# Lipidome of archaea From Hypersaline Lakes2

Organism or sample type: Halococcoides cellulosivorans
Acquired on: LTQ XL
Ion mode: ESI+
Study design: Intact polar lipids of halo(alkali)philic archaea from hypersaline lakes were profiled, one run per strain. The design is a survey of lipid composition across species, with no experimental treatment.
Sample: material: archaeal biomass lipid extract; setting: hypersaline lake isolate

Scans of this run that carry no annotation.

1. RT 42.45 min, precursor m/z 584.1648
mass/charge;Relative %
458.9745;100.00
450.5332;18.80
273.7870;12.89
251.7955;11.51
221.1881;11.20
562.1067;9.52
177.2074;9.44
376.9728;8.28
295.6964;6.79
540.1932;6.52
354.7626;6.14
133.1774;6.02
460.0208;5.38
339.4123;5.07
309.3366;5.02
383.3738;4.79
199.1430;4.70
564.3763;4.25
353.2670;3.77
265.1457;3.54
398.6982;3.37
317.8041;2.94
541.2383;2.82
414.9178;2.78
287.3395;2.71
355.7659;2.41

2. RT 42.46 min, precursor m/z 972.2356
mass/charge;Relative %
953.7908;100.00
939.7476;52.49
954.7632;47.85
953.1667;40.80
249.0824;27.32
940.7726;20.97
969.7185;18.69
951.7328;17.82
937.6712;12.79
587.5847;12.08
938.8938;11.91
341.1363;5.45
803.6589;4.70
230.9349;4.05
924.6357;2.73
681.1233;2.42
315.1436;2.38
804.6808;2.00

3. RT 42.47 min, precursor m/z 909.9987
mass/charge;Relative %
637.4736;100.00
341.1980;90.19
615.1154;41.26
363.1942;40.70
890.9922;29.44
617.0122;19.10
907.7574;15.01
614.4883;13.51
616.0574;11.03
891.6944;9.48
607.6969;9.16
618.0016;7.70
608.7480;7.09
619.1103;5.62
342.2166;4.53
892.6470;4.43
841.4493;3.93
893.7867;3.91
886.9587;3.63
635.3482;3.49
840.1082;3.16
353.2930;3.09
883.6962;2.80
732.9296;2.63
663.6376;2.55
873.7672;2.52
889.2703;2.51
650.0230;2.45
323.1981;2.45
882.3996;2.38
842.7552;2.33
879.8220;2.20
271.1265;2.18
675.7738;2.15
829.9475;2.12
661.6152;2.09

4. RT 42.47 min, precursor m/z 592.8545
mass/charge;Relative %
584.1652;100.00
459.0638;20.70
585.1528;15.62
398.9582;3.73
460.0299;3.24
273.7918;2.71
540.2195;2.44
450.5534;2.43
377.1543;2.29
295.8098;2.27
229.8058;2.07
576.0574;2.01

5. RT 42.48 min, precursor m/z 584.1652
mass/charge;Relative %
458.9928;100.00
450.3216;19.20
229.7617;18.29
451.0983;13.39
221.2007;11.91
540.0871;10.62
199.1650;9.65
398.8056;9.33
377.0114;8.48
265.2334;7.99
561.7974;7.12
243.1222;6.65
295.8497;6.63
133.1671;6.62
309.2686;6.41
177.1920;6.30
354.7299;5.79
564.3878;5.19
383.3390;4.34
339.2862;4.27
562.5543;3.66
384.2140;3.31
353.2374;3.08
295.0752;2.93
355.7947;2.84
459.9293;2.70
317.7352;2.65
462.4098;2.65
239.1659;2.61
541.0806;2.56
441.4864;2.44
443.1475;2.40
445.3609;2.18
397.1630;2.16
415.4890;2.02
377.7960;2.02

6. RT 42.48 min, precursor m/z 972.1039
mass/charge;Relative %
953.7404;100.00
939.7148;41.14
954.7097;35.18
951.8132;21.72
249.1378;21.28
940.7051;17.64
952.8852;16.61
969.7664;13.54
587.7072;11.20
939.0756;10.45
937.7961;8.37
341.2332;5.44
696.2034;3.75
231.1700;2.85
803.7014;2.80
681.1609;2.63

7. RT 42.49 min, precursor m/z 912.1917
mass/charge;Relative %
637.3399;100.00
363.1359;72.07
341.0621;56.93
639.3923;45.83
615.1613;22.53
618.9686;16.67
893.3841;8.61
638.3981;8.11
614.4242;6.88
617.1105;5.74
618.2824;5.55
616.1688;5.06
342.0832;4.06
271.1479;3.84
892.6945;3.83
323.1840;3.04
620.1181;2.47
894.2951;2.37
451.3275;2.37
249.0619;2.02

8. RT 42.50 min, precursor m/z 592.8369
mass/charge;Relative %
584.1700;100.00
459.0343;19.27
585.1970;13.61
273.8608;3.92
399.0127;3.91
459.9617;3.52
376.9117;2.98
251.7801;2.84
295.7003;2.69
562.1882;2.22
229.8690;2.21
420.9373;2.06
540.2548;2.06

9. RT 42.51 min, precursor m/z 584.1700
mass/charge;Relative %
459.0080;100.00
450.3121;25.10
221.2236;20.19
251.7938;14.61
376.9312;11.60
451.0303;10.66
562.1666;10.57
177.1692;9.93
398.9180;9.48
295.7551;9.08
539.9547;8.28
354.9909;8.07
133.1703;7.21
265.2690;6.98
339.2792;6.59
383.2563;6.40
564.4948;6.35
243.1005;6.19
309.1270;4.31
199.1585;4.14
442.7278;3.87
459.9603;3.84
353.1985;3.74
397.3095;3.25
295.0472;3.19
540.5913;2.61
405.3819;2.54
199.9249;2.50
445.3424;2.36
243.7825;2.28
414.8824;2.22
520.4493;2.16
332.8598;2.05

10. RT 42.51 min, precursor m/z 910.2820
mass/charge;Relative %
637.4223;100.00
341.1474;73.58
614.9330;37.96
363.0654;34.28
617.1140;16.21
890.8655;14.65
891.5889;10.49
616.0753;9.44
618.9990;7.10
342.1801;6.82
892.4697;6.04
618.2330;4.90
907.7695;4.61
607.8076;4.37
908.7509;3.92
893.5361;3.81
309.3317;3.20
829.8636;2.90
635.6422;2.74
619.6539;2.60
663.7366;2.44
323.0631;2.43
551.7104;2.38
887.6528;2.26
879.8211;2.14

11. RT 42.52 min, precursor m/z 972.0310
mass/charge;Relative %
953.7947;100.00
939.8611;51.37
954.7991;32.74
248.9883;26.68
953.1461;26.17
969.7644;19.80
951.8257;19.69
940.8267;15.09
341.1235;12.55
937.7471;9.83
587.6690;9.44
938.8550;6.96
231.1518;4.75
681.2938;4.25
803.8903;3.31
588.6290;2.82
629.3452;2.09
693.3163;2.08

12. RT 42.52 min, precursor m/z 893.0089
mass/charge;Relative %
341.1325;100.00
619.4450;42.24
553.7437;41.53
305.1087;36.60
875.7991;32.91
323.1984;32.25
249.0009;29.15
873.7319;26.42
617.4476;22.68
274.0659;22.47
616.5182;21.84
861.6326;20.12
615.5971;14.39
874.9317;14.15
551.6950;11.08
309.2325;10.94
621.2335;9.30
833.8250;8.28
831.5336;7.65
291.1853;7.51
707.3013;7.26
269.0312;7.04
876.6733;6.93
890.6048;6.73
857.7347;6.50
867.7988;5.80
342.1431;5.79
645.6024;5.74
832.5225;5.27
618.3688;5.07
550.4931;5.03
773.7634;4.87
855.7160;4.69
603.9432;4.67
843.0894;4.59
771.8646;4.54

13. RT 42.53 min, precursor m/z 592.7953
mass/charge;Relative %
584.1807;100.00
459.0704;21.18
585.1552;13.31
398.8580;2.93
273.9018;2.66
295.7831;2.42
229.8241;2.27
450.1701;2.16
575.3436;2.12
562.1921;2.08

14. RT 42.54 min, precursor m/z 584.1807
mass/charge;Relative %
459.0241;100.00
251.7645;16.16
221.2190;12.74
354.7436;8.07
562.0635;7.67
376.8363;6.88
265.1608;6.64
539.9290;6.35
460.0774;6.02
243.2948;5.82
177.1808;4.89
398.7426;4.86
564.5496;4.86
317.7559;4.55
562.8303;4.33
339.3915;4.08
199.1567;3.93
207.8139;3.88
540.5692;3.44
309.2897;3.19
383.3715;3.17
415.0853;2.33
355.6577;2.20

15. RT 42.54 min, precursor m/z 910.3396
mass/charge;Relative %
637.3884;100.00
341.1020;79.35
363.1160;45.61
614.9783;35.84
617.1634;15.99
891.1018;12.13
907.7846;10.71
616.1708;9.88
891.9188;7.16
342.1963;6.62
323.1890;4.46
618.2756;4.18
890.2251;3.97
619.1540;3.68
829.4839;3.15
892.7376;2.91
635.5539;2.79
305.0471;2.40
249.0324;2.18
406.4351;2.14
887.9909;2.02
608.7313;2.01

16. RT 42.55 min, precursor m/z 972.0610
mass/charge;Relative %
953.7458;100.00
939.7383;38.60
954.7537;34.62
953.0447;33.45
951.7004;23.65
249.1563;20.24
940.8096;18.31
969.8830;15.09
939.0474;11.69
587.7230;11.49
341.0548;9.95
937.7785;9.12
588.7614;4.81
231.1121;3.88
803.8527;3.73
681.0965;2.66
924.8465;2.56

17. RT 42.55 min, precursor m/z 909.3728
mass/charge;Relative %
341.1385;100.00
615.0309;49.76
617.0363;22.91
891.2012;19.67
890.0557;9.01
616.2711;8.07
614.2067;7.79
906.8286;5.91
323.0122;4.95
892.8026;4.74
607.7830;4.38
888.8836;4.38
342.3081;3.62
635.2958;3.40
608.8229;3.16
249.0913;3.14
888.1631;2.98

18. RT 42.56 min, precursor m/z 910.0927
mass/charge;Relative %
637.4071;100.00
341.1524;95.07
615.0363;55.37
363.0350;51.86
891.1724;21.20
616.4695;17.99
617.2176;17.80
342.1346;7.78
890.3095;7.04
907.7544;4.79
323.1003;4.78
618.2441;4.27
892.1646;3.73
406.4036;3.56
608.5306;3.51
305.2574;3.22
607.5936;3.03
551.6458;2.11
619.2595;2.01

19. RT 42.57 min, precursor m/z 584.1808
mass/charge;Relative %
458.9765;100.00
450.5264;23.02
221.2410;18.14
273.7979;14.48
229.7397;14.39
251.8416;14.18
354.8404;11.05
540.2293;10.39
562.0576;9.30
177.1712;9.28
133.1575;8.69
243.2556;8.51
339.3581;4.57
564.4335;4.35
376.7016;4.24
309.2629;3.88
265.2846;3.78
398.7741;3.69
317.8022;2.91
559.4952;2.81
420.7770;2.50
353.2056;2.43
459.9480;2.33
333.0697;2.27
228.8648;2.23
415.1992;2.23
427.3359;2.09

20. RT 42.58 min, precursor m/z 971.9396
mass/charge;Relative %
953.8393;100.00
939.8599;46.00
953.1385;31.96
249.1309;26.46
954.7911;26.25
951.7996;21.12
969.7322;16.19
341.1305;15.47
587.7017;15.41
940.7592;11.71
937.8720;10.27
939.0107;7.94
681.1053;5.56
231.1479;5.25
315.1112;3.62
588.8109;3.35
803.7419;3.34
925.9070;2.43
924.8465;2.29
323.2172;2.27
305.1410;2.06

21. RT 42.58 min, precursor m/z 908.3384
mass/charge;Relative %
341.1201;100.00
615.0273;74.85
887.5685;51.71
888.8248;32.10
905.5676;26.03
616.1848;19.51
873.7280;18.49
889.7036;14.67
906.6459;13.50
876.2740;13.43
607.7937;12.36
616.9818;10.50
606.6477;9.58
305.1463;9.43
891.7444;9.06
322.8874;8.80
406.4837;8.04
890.7346;7.28
635.7048;6.45
620.5605;6.11
631.6677;5.75
872.2654;5.12
249.0201;5.05
637.0662;4.77
679.5502;4.66
608.8674;4.64
605.5136;4.34
745.4258;4.24
841.3611;4.13
769.4078;3.93
562.3476;3.91
649.7712;3.82
364.0173;3.63
874.6691;3.56
524.6667;3.54
577.7866;3.35

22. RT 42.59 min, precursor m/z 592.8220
mass/charge;Relative %
584.1721;100.00
459.0217;16.63
585.1722;11.94
377.0554;3.05
273.8455;2.97
398.7995;2.51
251.7497;2.36
317.9680;2.26
575.5400;2.13
562.2501;2.07

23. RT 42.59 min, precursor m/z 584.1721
mass/charge;Relative %
459.0230;100.00
450.3159;22.34
251.7521;13.42
376.6725;12.37
221.2797;12.15
354.9603;10.33
295.8667;9.45
177.1931;9.42
540.1763;8.47
562.0545;6.93
133.1747;6.71
451.0443;6.20
339.2406;6.12
243.1798;5.93
199.1941;5.52
265.2209;5.11
564.5287;5.10
459.8687;4.78
383.2647;4.70
309.1746;3.88
397.1374;3.74
353.3336;3.41
436.8952;2.92
427.4935;2.76
462.3726;2.62
420.9806;2.43
333.0030;2.20
428.4329;2.19
563.1081;2.16
443.3378;2.06

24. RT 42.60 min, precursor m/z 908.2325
mass/charge;Relative %
341.1271;100.00
615.0547;61.13
888.8806;37.08
887.5677;27.29
889.6905;23.41
905.8536;22.45
873.7659;16.98
607.7505;13.38
305.3622;9.29
616.9771;7.72
523.6107;7.59
614.3804;7.24
249.0790;7.04
897.0172;6.96
891.6884;6.61
891.0109;6.48
615.9561;6.37
631.4608;5.95
323.1360;5.76
770.8859;5.71
635.4778;5.69
876.8834;4.65
789.4662;4.33
342.2193;4.23
406.4391;3.87
605.5708;3.84
606.6942;3.78
338.3129;3.63
840.4152;3.51
630.6262;3.48
846.4838;3.42
848.8101;3.33
817.5620;3.27
575.5115;3.20
649.8080;3.08
429.1682;3.03

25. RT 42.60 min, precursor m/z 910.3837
mass/charge;Relative %
637.4301;100.00
341.1047;61.13
363.0654;45.24
615.1257;28.47
891.0633;15.00
616.2796;11.25
617.1534;11.22
891.9986;8.26
614.4549;5.04
907.8293;4.80
607.7843;4.45
342.1783;3.44
618.0805;3.16
892.7253;3.06
271.1298;2.42
323.1822;2.42
249.0430;2.23

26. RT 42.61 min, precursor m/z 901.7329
mass/charge;Relative %
883.6058;100.00
869.6580;46.46
884.6213;42.26
249.0632;19.53
870.6655;18.66
733.7925;3.47
231.1378;2.69

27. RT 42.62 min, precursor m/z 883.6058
mass/charge;Relative %
248.9610;100.00
529.3828;83.50
585.4340;57.28
603.4166;32.15
231.1525;12.15
586.4410;11.85
530.4523;10.18
449.4064;9.74
217.0999;7.84
250.0833;5.94
319.3568;5.42
604.4516;4.32
653.6254;4.26
571.3948;3.34
491.4809;2.92
179.1429;2.66
197.1422;2.47
435.3512;2.46
358.6519;2.06
865.1417;2.03

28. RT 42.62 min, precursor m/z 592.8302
mass/charge;Relative %
584.1833;100.00
459.0730;20.23
585.1443;11.36
273.8191;3.42
575.6257;3.34
460.0933;2.95
295.6831;2.40
398.7583;2.33
251.8969;2.33
540.2665;2.17
354.9946;2.10
377.1244;2.03
229.8381;2.02
450.5503;2.02

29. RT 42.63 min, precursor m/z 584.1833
mass/charge;Relative %
459.0441;100.00
450.4685;32.59
221.2324;22.56
251.7561;17.25
376.8965;13.54
460.0181;12.16
561.9763;11.22
177.2183;10.06
354.7659;9.23
265.1879;7.96
540.1058;7.71
398.7825;7.09
243.1487;6.54
339.3962;6.21
207.8625;6.13
383.2720;4.90
420.7899;4.90
332.7508;4.75
353.3487;4.50
564.5188;4.49
199.2306;4.43
428.0624;3.97
436.9135;3.88
415.1498;3.36
239.1543;3.09
451.3021;2.77
520.3928;2.51
406.3399;2.47
397.3450;2.46
308.8259;2.38
562.6530;2.36
384.3065;2.35
559.4964;2.33
377.9185;2.31
441.3036;2.30
442.8020;2.08

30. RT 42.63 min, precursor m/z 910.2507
mass/charge;Relative %
637.4084;100.00
341.1481;61.62
363.0402;52.78
615.0888;27.59
891.0412;14.65
617.2048;14.37
616.3233;12.12
891.9407;5.52
614.3098;4.66
323.1780;3.75
342.2040;3.50
618.1422;3.21
907.9223;2.55
607.7021;2.03
892.7427;2.02

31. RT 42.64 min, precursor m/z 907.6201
mass/charge;Relative %
886.6478;100.00
341.1024;95.31
887.6393;59.47
615.0853;56.59
872.7342;47.97
888.9413;25.20
249.1609;17.09
873.7460;15.64
889.7839;10.61
883.7324;9.41
605.8470;9.02
614.3455;8.51
607.6434;8.30
250.1698;7.46
885.6321;7.23
735.8246;7.03
904.6752;6.68
251.0439;6.49
861.8848;6.44
884.7757;6.23
406.4620;6.01
603.4340;5.88
859.7395;5.63
631.4711;5.60
871.5604;5.50
905.6835;5.48
736.7133;5.34
615.9385;5.04
604.8077;4.99
891.0015;4.97
429.2359;4.76
846.3701;4.42
323.1044;4.28
850.8163;3.55
339.1604;3.29
666.7656;3.11

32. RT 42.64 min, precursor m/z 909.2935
mass/charge;Relative %
341.1700;100.00
614.9288;50.10
617.0242;31.42
615.9518;11.19
891.6658;8.38
891.0134;8.05
890.3365;5.33
249.0388;4.41
323.0733;4.40
607.6972;3.01
342.1721;2.93
635.6391;2.39
906.8292;2.22

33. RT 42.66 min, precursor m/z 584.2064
mass/charge;Relative %
459.0041;100.00
450.3313;22.38
221.2286;15.55
251.7801;14.36
355.0615;11.16
199.1953;9.64
398.7832;9.50
450.9681;9.11
295.7776;9.02
133.1075;8.51
540.0810;8.12
177.1276;7.93
562.0611;7.91
376.7411;7.84
243.1926;7.43
265.1583;7.40
339.3231;5.71
383.4261;4.50
460.0072;3.88
397.2909;3.60
436.9397;3.30
353.1480;3.12
564.5778;2.81
541.0323;2.69
445.5414;2.67
243.8185;2.58
309.1156;2.53
406.0337;2.45
333.3670;2.39
462.4707;2.31
317.7598;2.20

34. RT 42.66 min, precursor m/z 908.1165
mass/charge;Relative %
341.1420;100.00
614.9847;69.78
889.2918;28.64
887.7597;22.11
905.7849;17.08
607.6854;16.77
888.6439;12.34
616.2094;11.26
873.6411;9.19
890.1198;6.77
891.0842;6.45
605.6376;6.02
606.5976;5.90
406.4177;5.56
876.6807;5.38
342.1997;5.37
249.1344;5.22
523.5905;5.09
617.1303;4.59
323.1431;3.83
674.5712;3.51
696.9907;3.16
625.8613;2.67
881.0026;2.67
856.7361;2.53
635.7415;2.31
522.3610;2.29
839.9448;2.21
855.4861;2.16
885.6213;2.09
891.9536;2.08
791.6591;2.05

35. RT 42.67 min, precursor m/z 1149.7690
mass/charge;Relative %
339.2883;100.00
397.3216;76.37
573.6652;69.53
899.6282;67.63
529.5389;55.81
603.5860;49.24
900.4780;48.27
617.3516;47.92
661.4390;43.99
485.2573;42.58
355.4340;38.16
823.6636;37.60
1061.2905;37.30
425.3502;36.25
441.4489;34.69
1075.0670;33.72
531.3942;33.59
1043.1116;29.32
309.2896;25.54
1043.8828;24.62
337.3834;23.86
515.2341;23.35
265.2457;23.06
1062.3752;21.08
471.6606;19.95
1131.8192;19.78
736.0936;19.59
911.5027;19.10
705.5369;18.93
459.4006;18.88
1105.1321;18.79
749.4803;18.40
619.4537;18.09
1017.6441;17.99
912.5237;17.82
811.7128;16.24

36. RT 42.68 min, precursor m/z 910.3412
mass/charge;Relative %
637.3156;100.00
341.0487;53.37
363.2222;51.66
615.1237;26.37
617.2020;12.94
891.0678;12.26
616.2498;7.45
892.2094;5.38
342.1765;4.52
618.2375;3.63
907.8067;3.20
323.1860;2.91
879.5674;2.57
889.9487;2.43
613.9785;2.18
249.0725;2.02

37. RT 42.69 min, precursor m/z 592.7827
mass/charge;Relative %
583.9317;100.00
584.6658;54.93
459.0884;29.61
273.8997;5.85
459.9639;4.72
295.7378;4.71
585.5222;4.05
354.9851;3.85
376.9527;3.84
540.1370;3.61
398.9778;3.56
575.5375;3.43
450.2420;3.41
251.8810;3.28
562.2320;2.95
221.2454;2.71
317.9695;2.61
383.4675;2.29
177.2014;2.12

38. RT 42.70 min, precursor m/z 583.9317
mass/charge;Relative %
459.0168;100.00
450.4659;27.25
354.9152;13.06
273.8128;9.94
561.9625;7.97
243.2157;7.68
540.0782;7.61
265.1624;7.46
133.1263;6.88
398.9673;6.76
383.2025;6.67
177.1478;6.15
377.0306;5.73
317.7596;5.52
353.3357;5.19
564.3212;4.52
459.9141;3.88
540.7320;3.40
562.6985;3.40
420.9339;3.15
442.9258;2.93
229.0775;2.91
436.9567;2.71
309.2088;2.64
397.2819;2.57
406.2760;2.48
239.2977;2.43
195.2002;2.16

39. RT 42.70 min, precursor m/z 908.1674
mass/charge;Relative %
341.0614;100.00
615.0793;53.12
887.7333;18.02
888.8653;12.74
616.2288;9.72
890.2844;6.35
635.6896;6.23
617.1563;6.05
607.6650;5.96
905.6974;5.91
889.5245;5.89
605.7764;4.51
249.0889;4.37
873.5882;4.36
342.1237;4.32
891.5291;4.08
305.1942;3.93
614.2192;3.63
323.1400;3.31
633.6938;2.29
309.0966;2.20

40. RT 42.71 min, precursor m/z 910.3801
mass/charge;Relative %
637.3715;100.00
363.2027;53.37
341.0314;43.26
615.1723;17.80
891.1568;13.27
617.1516;8.62
616.1991;7.79
342.1215;5.25
614.3349;4.57
617.9467;2.99
907.7439;2.67
322.9870;2.57
892.5007;2.27
